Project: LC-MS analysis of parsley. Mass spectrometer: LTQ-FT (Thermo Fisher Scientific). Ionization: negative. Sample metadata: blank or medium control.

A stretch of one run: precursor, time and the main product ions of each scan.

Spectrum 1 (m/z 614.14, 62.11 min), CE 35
518.26	397
546.23	485
557.37	184
559.81	132
568.27	714
570.72	136
578.12	260
585.09	379
586.79	157
590.95	225
592.37	164
596.62	471
605.86	999
614.33	649

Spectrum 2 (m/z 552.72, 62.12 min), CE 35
203.84	178
221.92	999
222.90	182
281.99	147
455.65	347
456.30	876
457.30	220
470.45	105
484.43	156
506.69	218
507.31	105
514.53	244
516.37	244
535.30	231

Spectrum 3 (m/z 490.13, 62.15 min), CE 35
443.86	28
454.25	999

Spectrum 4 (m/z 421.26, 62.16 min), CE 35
262.92	97
325.16	101
335.16	74
339.18	70
353.51	130
357.21	468
375.16	999
376.68	109
377.38	67
378.24	65
385.30	186
386.28	184
393.42	85
403.10	77

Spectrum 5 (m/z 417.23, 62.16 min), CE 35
163.05	67
247.26	57
281.17	83
317.46	53
332.11	74
335.29	89
353.24	999
357.27	75
371.07	623
373.26	163
380.63	63
397.38	106
399.35	611
401.01	63

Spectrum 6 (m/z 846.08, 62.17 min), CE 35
480.88	116
777.93	117
781.51	193
799.09	122
800.24	85
801.75	93
809.45	233
817.08	460
824.25	541
826.24	999
827.18	47
832.54	146
846.13	270

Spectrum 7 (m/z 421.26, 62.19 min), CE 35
307.14	185
325.38	314
339.39	257
353.27	131
355.41	155
357.43	999
359.33	172
374.58	360
375.22	608
377.14	122
378.15	119
381.26	199
386.23	122
402.96	253

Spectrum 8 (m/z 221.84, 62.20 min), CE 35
109.18	30
145.20	29
177.95	58
193.09	35
194.06	24
200.85	33
203.88	999
205.15	217
205.93	44
222.05	67

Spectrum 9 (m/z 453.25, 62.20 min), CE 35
200.99	59
218.83	20
295.25	47
356.08	24
380.68	23
407.33	999
408.16	38
408.89	36
413.92	53
417.84	21
430.72	47
435.21	171
439.35	82
443.35	57

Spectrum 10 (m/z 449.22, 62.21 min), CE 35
285.53	72
289.52	83
336.93	63
381.27	111
385.32	176
396.69	73
403.22	999
404.98	82
412.48	166
413.24	318
414.17	420
420.04	58
431.20	650
449.36	96

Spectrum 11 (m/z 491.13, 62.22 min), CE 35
333.99	31
336.10	22
405.20	27
444.13	24
445.30	648
452.23	49
453.23	22
454.31	999
455.27	690
456.10	94
458.23	30
472.95	93

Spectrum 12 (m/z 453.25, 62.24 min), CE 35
201.03	29
254.29	24
306.24	23
319.65	22
343.01	78
349.30	31
393.01	25
407.35	999
407.95	74
409.21	45
410.21	21
415.37	35
434.92	84
435.66	140

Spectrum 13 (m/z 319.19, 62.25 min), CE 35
241.31	56
257.18	153
273.06	55
275.16	22
277.52	20
283.22	138
285.33	22
300.26	274
301.26	999

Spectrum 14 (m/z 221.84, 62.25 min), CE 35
147.97	24
149.29	29
150.19	28
178.27	54
194.92	160
201.31	40
203.83	999
205.07	86
205.98	50
221.97	174

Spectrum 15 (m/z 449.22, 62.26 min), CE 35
273.34	131
311.56	144
315.05	171
402.72	288
403.48	999
405.35	770
407.35	189
412.27	195
413.35	933
414.63	289
419.09	205
429.93	168
431.05	390
433.09	177

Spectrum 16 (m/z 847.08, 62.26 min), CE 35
461.26	361
579.17	127
663.01	384
664.04	228
711.81	281
758.54	786
781.15	319
828.39	79
829.27	999
838.29	285

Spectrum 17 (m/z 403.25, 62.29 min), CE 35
239.15	84
257.10	37
275.04	45
289.22	78
307.09	80
339.22	322
357.24	999
359.25	35
367.06	334
375.96	35
384.68	86
385.36	235
397.39	38
398.21	69

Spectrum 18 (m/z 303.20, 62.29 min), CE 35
241.28	30
258.91	20
285.22	999
287.25	25

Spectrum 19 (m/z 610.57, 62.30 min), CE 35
261.86	253
513.64	279
514.33	273
515.57	275
525.07	680
535.86	499
542.11	142
550.29	190
563.24	661
564.27	999
568.45	556
572.13	903
592.46	362
593.74	322

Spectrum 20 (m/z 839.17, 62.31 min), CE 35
613.36	229
684.88	408
735.49	337
775.92	348
776.53	251
778.62	160
784.51	296
794.07	609
803.65	355
810.71	102
811.69	999
815.74	839
820.67	137

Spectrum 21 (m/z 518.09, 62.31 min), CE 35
353.12	49
391.29	51
411.33	29
420.35	43
434.52	45
446.33	103
455.27	336
473.93	156
480.21	199
481.30	27
482.16	999
499.38	108
500.19	36
501.04	45

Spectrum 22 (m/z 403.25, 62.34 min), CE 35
261.25	75
289.20	43
301.30	57
309.52	82
310.92	56
317.26	58
333.11	95
339.36	538
357.09	999
357.70	80
364.90	85
367.14	872
368.16	89
385.16	395

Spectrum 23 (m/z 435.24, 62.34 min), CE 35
256.89	61
289.03	120
334.21	77
338.95	239
353.23	226
361.89	58
371.39	111
389.07	999
391.99	85
397.08	160
413.74	277
415.18	73
417.28	503
418.00	218

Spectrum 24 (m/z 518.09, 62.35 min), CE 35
286.30	45
429.95	55
432.15	124
434.32	77
441.78	94
446.06	106
454.16	150
471.46	92
472.35	131
473.63	51
480.03	67
482.21	999
494.58	119
500.39	81

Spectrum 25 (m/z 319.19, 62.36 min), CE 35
241.23	70
257.28	159
272.91	33
283.26	125
300.42	285
301.20	999

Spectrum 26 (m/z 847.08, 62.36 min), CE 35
327.80	173
782.81	690
800.72	565
809.00	731
823.13	125
824.46	238
828.51	999
832.67	153

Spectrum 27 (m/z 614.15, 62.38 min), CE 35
234.80	428
367.46	376
432.09	463
436.01	431
463.35	598
530.35	461
533.42	939
546.00	366
557.32	481
569.05	999
578.19	439
581.74	554
593.58	502
596.07	984

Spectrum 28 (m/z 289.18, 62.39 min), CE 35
271.21	999
273.13	22

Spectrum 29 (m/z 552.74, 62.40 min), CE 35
221.84	322
441.25	48
456.20	999
457.33	215
467.17	53
480.43	105
506.45	146
509.40	83
514.54	85
516.29	339
529.64	92
534.39	90
535.08	48
543.30	111

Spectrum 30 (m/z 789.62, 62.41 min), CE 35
226.94	305
457.24	278
470.46	360
635.94	467
678.88	515
689.56	306
703.33	362
724.87	272
742.53	958
743.43	999
744.08	673
746.49	350
751.87	525
773.13	321

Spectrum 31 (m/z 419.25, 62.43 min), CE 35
251.12	24
268.98	23
335.17	27
337.29	44
341.36	28
351.03	45
355.29	294
356.98	74
373.33	999
374.25	36
375.16	32
383.01	32
400.89	113
413.30	45

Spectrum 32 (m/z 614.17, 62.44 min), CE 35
450.26	355
469.14	199
498.98	239
499.79	301
545.87	422
566.16	470
568.04	793
569.02	713
570.47	572
571.57	492
577.74	454
581.58	361
595.90	999
596.65	422

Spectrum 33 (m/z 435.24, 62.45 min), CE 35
277.23	195
288.81	247
305.02	304
339.07	349
353.41	615
367.02	149
371.27	235
388.71	372
389.34	804
391.03	370
399.18	257
400.01	466
415.16	268
417.05	999

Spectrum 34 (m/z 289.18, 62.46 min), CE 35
271.21	999
273.30	20

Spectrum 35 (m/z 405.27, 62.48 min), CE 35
309.19	57
341.45	263
351.48	30
359.18	999
367.08	76
369.07	147
370.13	52
387.18	98

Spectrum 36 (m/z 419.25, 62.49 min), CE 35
337.34	51
350.83	31
355.18	357
358.48	23
373.21	999
375.44	113
382.99	30
383.99	76
401.03	77
403.45	26

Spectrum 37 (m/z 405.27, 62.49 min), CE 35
236.32	27
287.08	35
293.02	93
303.52	25
311.00	999
311.98	128
343.24	135
361.32	361
369.21	53
370.99	71
372.17	237
380.81	20
389.11	601
389.90	45

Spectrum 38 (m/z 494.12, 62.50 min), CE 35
207.94	28
387.13	23
390.98	44
395.09	24
398.47	66
447.75	363
449.21	28
455.31	497
456.31	999
457.46	792
458.31	651
475.23	63
475.84	225
477.00	39

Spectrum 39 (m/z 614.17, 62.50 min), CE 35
197.38	172
367.76	693
387.24	166
509.83	386
545.53	191
568.04	656
571.16	510
577.80	225
584.10	446
593.76	487
595.22	443
596.02	999
600.85	167
614.21	181

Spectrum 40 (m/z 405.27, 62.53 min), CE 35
341.30	352
347.05	23
351.53	20
359.26	999
367.17	26
369.11	170
370.30	49
387.27	106
398.80	23

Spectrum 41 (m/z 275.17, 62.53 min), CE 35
257.19	999
259.12	24

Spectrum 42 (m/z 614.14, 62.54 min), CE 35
243.02	106
311.07	296
490.19	529
518.24	171
526.19	278
550.94	361
558.13	528
565.89	151
568.79	702
576.26	819
584.39	132
595.75	452
597.89	165
604.42	999

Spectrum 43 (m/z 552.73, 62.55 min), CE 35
168.81	51
204.06	141
219.93	99
221.90	931
439.29	41
455.57	152
456.24	999
483.90	58
505.83	55
506.88	105
514.40	194
516.27	348
524.33	164
534.83	44

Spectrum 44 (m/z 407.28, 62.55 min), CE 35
292.99	112
294.04	45
310.94	999
312.18	67
343.36	110
349.99	30
361.22	348
363.68	25
370.72	116
371.75	78
372.36	51
389.20	532
390.01	33
397.91	29

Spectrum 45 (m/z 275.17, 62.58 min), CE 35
257.17	999

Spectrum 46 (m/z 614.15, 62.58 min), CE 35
285.56	223
387.17	140
437.78	465
529.69	182
567.53	515
569.39	412
570.05	198
573.00	170
577.70	233
584.23	399
595.26	520
596.25	322
605.06	999
614.40	237

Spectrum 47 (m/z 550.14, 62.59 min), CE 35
201.90	136
219.93	776
285.98	44
291.94	41
454.36	999
476.56	84
503.74	172
506.40	42
509.54	79
512.15	167
513.86	265
514.47	422
531.52	92
532.84	487

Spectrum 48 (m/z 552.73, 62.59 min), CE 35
203.77	78
219.81	88
221.25	228
221.94	442
456.32	999
457.17	99
493.30	113
506.71	92
507.43	205
514.17	301
516.27	107
517.47	80
534.82	102
549.30	106

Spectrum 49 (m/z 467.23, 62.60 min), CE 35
219.75	146
321.07	169
393.52	391
395.31	225
407.21	143
409.09	463
420.27	746
421.27	601
423.09	379
429.35	185
431.27	517
449.31	999
449.93	175
458.44	163

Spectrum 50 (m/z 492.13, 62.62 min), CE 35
406.99	48
428.45	39
445.41	187
446.46	89
454.26	482
455.32	287
456.27	999
473.31	52
474.14	43
475.29	24

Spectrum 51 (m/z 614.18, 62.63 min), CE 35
374.59	242
468.58	444
469.32	629
527.04	826
558.08	565
569.97	462
570.86	920
579.00	999
582.76	845
594.64	254
596.07	901
597.21	248
599.62	339
613.99	481

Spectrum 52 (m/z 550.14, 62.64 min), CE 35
201.66	240
219.87	899
384.86	57
454.19	999
460.53	73
476.17	48
482.51	97
488.04	60
503.91	146
506.07	48
512.29	85
514.20	392
527.72	100
531.80	181

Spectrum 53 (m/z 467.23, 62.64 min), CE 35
296.89	139
320.81	142
337.24	154
352.42	129
371.08	294
407.10	220
409.02	148
421.20	999
422.91	250
429.40	217
448.54	578
449.51	394
450.30	310
467.63	321

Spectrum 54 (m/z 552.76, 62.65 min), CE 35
169.77	95
204.01	261
219.84	158
221.00	144
222.02	835
313.25	98
338.93	181
454.22	202
456.30	999
457.30	120
476.33	117
506.47	155
516.19	451
535.15	247

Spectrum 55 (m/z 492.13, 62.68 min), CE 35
396.30	20
407.13	54
445.51	162
446.28	61
454.24	490
455.29	373
456.24	999
474.06	90

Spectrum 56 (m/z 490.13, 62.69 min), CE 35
443.73	26
444.34	94
452.37	68
454.24	999
469.52	30
472.93	23

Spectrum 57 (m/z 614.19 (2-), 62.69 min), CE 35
518.10	359
523.52	183
547.79	213
568.48	752
569.80	324
570.81	213
575.37	254
593.67	229
595.83	391
596.71	320
604.62	227
606.14	539
615.85	999
631.99	674

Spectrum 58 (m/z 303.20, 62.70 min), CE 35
285.29	999

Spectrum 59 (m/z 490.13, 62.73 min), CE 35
443.63	36
452.33	24
454.23	999

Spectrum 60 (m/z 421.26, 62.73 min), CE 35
325.47	369
329.96	105
330.81	74
339.24	389
343.34	77
357.29	999
374.26	75
375.26	868
377.41	311
378.46	141
385.25	144
386.19	445
403.27	152
404.03	92

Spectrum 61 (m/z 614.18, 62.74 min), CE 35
233.02	402
294.12	454
509.38	837
548.88	999
558.02	224
567.82	498
571.31	548
574.86	446
577.54	274
578.22	479
595.58	522
596.46	828
605.40	984
613.96	403

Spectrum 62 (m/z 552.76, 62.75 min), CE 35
203.84	115
219.89	70
221.87	600
353.00	96
422.05	80
431.61	63
454.29	61
456.12	999
457.33	171
479.35	61
513.51	58
516.10	119
534.27	69
543.77	129

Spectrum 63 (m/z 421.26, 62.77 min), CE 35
205.16	62
245.15	70
324.50	123
325.25	277
336.99	128
339.25	166
348.97	76
357.29	999
375.19	664
385.52	87
386.21	104
393.04	83
403.12	451
404.42	160

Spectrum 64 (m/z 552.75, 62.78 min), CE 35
167.03	126
203.33	99
203.98	256
221.98	999
283.18	103
382.72	97
441.11	154
456.25	850
457.28	241
491.68	164
506.22	251
508.33	236
514.34	226
516.27	164

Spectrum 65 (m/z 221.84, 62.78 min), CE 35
158.95	31
177.15	189
178.11	51
193.32	23
194.99	63
203.89	999
221.95	79

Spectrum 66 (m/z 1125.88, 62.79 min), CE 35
1014.61	531
1041.32	413
1069.08	512
1107.36	620
1108.18	794
1110.79	999

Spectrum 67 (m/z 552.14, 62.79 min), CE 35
203.78	78
221.90	707
420.12	104
456.33	999
471.56	70
483.92	77
506.08	121
508.15	229
514.02	209
515.74	180
516.41	193
534.15	180
535.05	123
544.43	148

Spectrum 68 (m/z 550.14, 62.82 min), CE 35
204.08	74
219.92	76
221.82	379
282.01	111
456.23	999
485.08	90
505.75	161
507.24	70
514.07	116
515.81	125
521.79	104
528.81	103
534.13	202
535.00	151

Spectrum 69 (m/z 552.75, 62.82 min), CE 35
203.95	226
221.97	737
291.57	62
375.54	50
456.20	999
457.34	151
506.12	85
507.33	48
508.27	86
510.94	77
515.42	45
516.13	132
534.04	94
536.13	132

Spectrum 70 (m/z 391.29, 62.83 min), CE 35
302.20	33
309.13	33
311.37	25
327.09	183
331.21	32
337.28	51
341.24	32
345.24	999
345.97	57
347.26	46
348.97	72
373.14	380
382.65	39
385.35	41

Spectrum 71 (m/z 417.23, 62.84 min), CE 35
255.09	124
303.18	107
335.54	149
337.53	110
349.16	161
352.99	871
353.59	596
371.23	999
373.57	193
379.21	106
380.14	189
381.20	241
399.13	899
407.58	217

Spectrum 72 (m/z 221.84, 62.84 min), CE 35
68.95	21
125.13	23
165.28	79
177.28	123
195.80	65
201.15	37
203.84	999
204.96	150
206.26	57

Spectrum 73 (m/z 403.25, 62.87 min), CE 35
241.37	59
245.20	91
273.11	72
288.99	119
307.12	121
309.32	83
335.76	59
339.31	999
340.72	106
357.27	767
358.99	96
367.15	219
385.15	580
387.20	55

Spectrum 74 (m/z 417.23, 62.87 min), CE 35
163.02	88
275.01	88
283.32	136
289.29	92
332.97	81
337.22	56
338.48	70
349.14	59
353.27	975
371.08	999
379.25	129
389.04	87
399.07	432
399.70	62

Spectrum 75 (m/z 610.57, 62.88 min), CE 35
349.87	312
403.29	280
406.28	168
462.08	162
482.14	238
514.08	831
549.81	248
552.84	181
564.05	926
568.87	132
572.27	125
587.38	541
588.65	166
610.83	999

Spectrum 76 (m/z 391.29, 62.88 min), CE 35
252.28	64
275.25	61
277.19	88
305.07	63
316.78	48
323.07	90
327.42	139
343.47	46
345.22	999
346.99	57
354.01	48
355.14	131
372.66	120
373.56	216

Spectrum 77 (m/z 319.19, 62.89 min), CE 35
207.26	29
221.95	22
241.19	44
257.27	50
272.95	30
275.02	37
282.26	24
283.40	75
300.15	160
301.19	999
301.91	22

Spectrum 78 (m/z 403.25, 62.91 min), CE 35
245.10	62
275.34	65
307.14	95
311.04	61
315.16	79
321.38	89
339.39	522
357.19	999
359.31	229
365.13	66
366.12	68
367.27	115
385.28	161
387.27	94

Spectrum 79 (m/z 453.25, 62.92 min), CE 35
200.98	30
285.05	28
323.42	27
364.07	41
365.05	49
380.45	27
384.41	25
407.30	999
409.15	113
415.62	20
426.52	32
433.27	36
434.96	203

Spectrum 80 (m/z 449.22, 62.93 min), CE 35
303.41	94
305.36	252
386.11	162
395.51	112
402.98	632
403.98	181
404.93	147
405.73	310
407.61	74
413.25	512
414.09	300
431.00	999
431.81	112
440.52	203

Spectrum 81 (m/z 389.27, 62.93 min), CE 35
187.13	50
247.19	47
259.44	47
281.08	58
325.30	123
343.13	372
345.11	99
351.23	65
359.06	50
369.04	48
371.20	999
372.08	166
373.38	60
374.22	44

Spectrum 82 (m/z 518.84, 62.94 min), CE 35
391.17	42
392.51	52
446.21	141
447.24	56
455.24	165
456.26	322
472.16	89
473.09	149
482.20	999
483.24	212
500.50	188
501.13	119
503.23	62
510.55	110

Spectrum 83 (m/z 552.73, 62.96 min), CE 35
204.00	136
219.85	173
221.90	999
454.76	348
456.10	864
457.30	399
478.18	97
505.95	148
506.71	178
509.04	81
516.16	171
517.49	135
529.50	69
533.62	268

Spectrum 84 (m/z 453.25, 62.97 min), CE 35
200.85	36
227.20	41
235.90	36
304.96	40
306.99	31
359.11	35
389.13	40
406.17	35
407.34	999
408.55	65
409.20	59
415.07	61
417.12	38
435.16	244

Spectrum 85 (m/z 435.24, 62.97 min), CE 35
269.14	178
299.23	86
321.68	84
333.36	109
353.63	306
371.29	674
372.11	88
389.13	999
391.22	429
391.90	125
399.10	595
400.08	526
415.31	115
417.02	749

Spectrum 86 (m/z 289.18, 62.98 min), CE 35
271.25	999
273.25	26

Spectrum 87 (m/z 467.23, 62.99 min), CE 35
221.24	101
321.10	103
370.40	123
371.13	162
386.99	83
399.14	154
420.58	543
421.39	999
423.08	332
430.53	88
431.32	125
432.07	75
449.22	575
450.05	114

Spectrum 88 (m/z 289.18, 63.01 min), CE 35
271.27	999
273.15	36

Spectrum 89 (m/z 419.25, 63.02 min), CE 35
245.84	79
304.97	66
319.93	59
329.27	87
334.00	94
337.32	167
347.11	55
355.27	564
372.80	837
373.52	999
374.95	128
375.87	69
383.36	78
400.83	130

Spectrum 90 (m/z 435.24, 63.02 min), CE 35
295.35	201
297.56	102
305.27	171
349.33	111
351.14	224
353.22	390
377.10	140
388.88	350
389.49	425
391.15	477
398.32	345
399.23	493
400.18	331
416.96	999

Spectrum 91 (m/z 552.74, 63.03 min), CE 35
204.01	35
221.97	558
382.10	28
447.36	23
454.29	36
456.15	999
457.26	214
475.94	39
478.53	33
485.73	26
506.14	61
508.86	75
514.25	44
543.69	25
